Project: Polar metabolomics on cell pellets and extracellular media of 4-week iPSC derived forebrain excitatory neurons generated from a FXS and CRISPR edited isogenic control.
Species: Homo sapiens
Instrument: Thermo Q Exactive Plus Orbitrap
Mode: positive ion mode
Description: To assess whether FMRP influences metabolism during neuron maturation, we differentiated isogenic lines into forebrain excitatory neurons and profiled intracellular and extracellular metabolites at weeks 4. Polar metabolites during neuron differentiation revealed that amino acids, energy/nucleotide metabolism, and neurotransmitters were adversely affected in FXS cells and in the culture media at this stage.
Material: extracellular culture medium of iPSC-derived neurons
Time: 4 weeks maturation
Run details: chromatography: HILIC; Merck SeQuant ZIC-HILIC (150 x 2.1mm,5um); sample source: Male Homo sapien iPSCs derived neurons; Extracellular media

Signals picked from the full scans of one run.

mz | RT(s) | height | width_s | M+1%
214.059 | 523 | 8.0e4 | 9 | -
117.139 | 523 | 6.9e4 | 17 | -
198.128 | 523 | 4.8e4 | 61 | -
225.016 | 523 | 4.3e4 | 9 | -
228.037 | 525 | 1.4e5 | 17 | -
182.022 | 525 | 9.3e4 | 10 | -
189.994 | 525 | 7.7e4 | 12 | -
180.138 | 525 | 5.2e4 | 14 | -
91.095 | 525 | 5.0e4 | 25 | -
297.242 | 525 | 4.3e4 | 23 | -
268.029 | 525 | 3.7e4 | 6 | -
88.113 | 526 | 2.5e5 | 58 | -
201.087 | 526 | 8.8e4 | 13 | -
124.044 | 526 | 6.9e4 | 126 | -
219.098 | 526 | 5.7e4 | 9 | -
265.080 | 526 | 5.3e4 | 7 | -
140.071 | 526 | 5.2e4 | 24 | -
172.112 | 526 | 4.0e4 | 9 | -
159.996 | 526 | 3.9e4 | 9 | -
253.984 | 526 | 3.8e4 | 16 | -
263.146 | 527 | 1.6e5 | 49 | -
234.185 | 527 | 5.0e4 | 29 | -
186.197 | 529 | 6.3e4 | 217 | -
155.107 | 529 | 5.6e4 | 26 | -
136.112 | 529 | 4.9e4 | 49 | -
216.123 | 529 | 4.7e4 | 19 | -
115.076 | 529 | 3.7e4 | 13 | -
251.989 | 530 | 1.1e5 | 26 | -
143.118 | 532 | 6.1e4 | 46 | -
153.139 | 532 | 5.2e4 | 16 | -
133.101 | 532 | 4.1e4 | 9 | -
140.959 | 532 | 4.1e4 | 9 | -
429.279 | 532 | 4.1e4 | 12 | -
121.084 | 533 | 5.0e4 | 90 | -
173.165 | 533 | 4.4e4 | 14 | -
185.184 | 533 | 4.4e4 | 20 | -
133.061 | 533 | 4.1e4 | 9 | -
146.060 | 533 | 3.6e4 | 19 | -
188.093 | 533 | 3.5e4 | 19 | -
122.007 | 535 | 1.3e5 | 26 | -
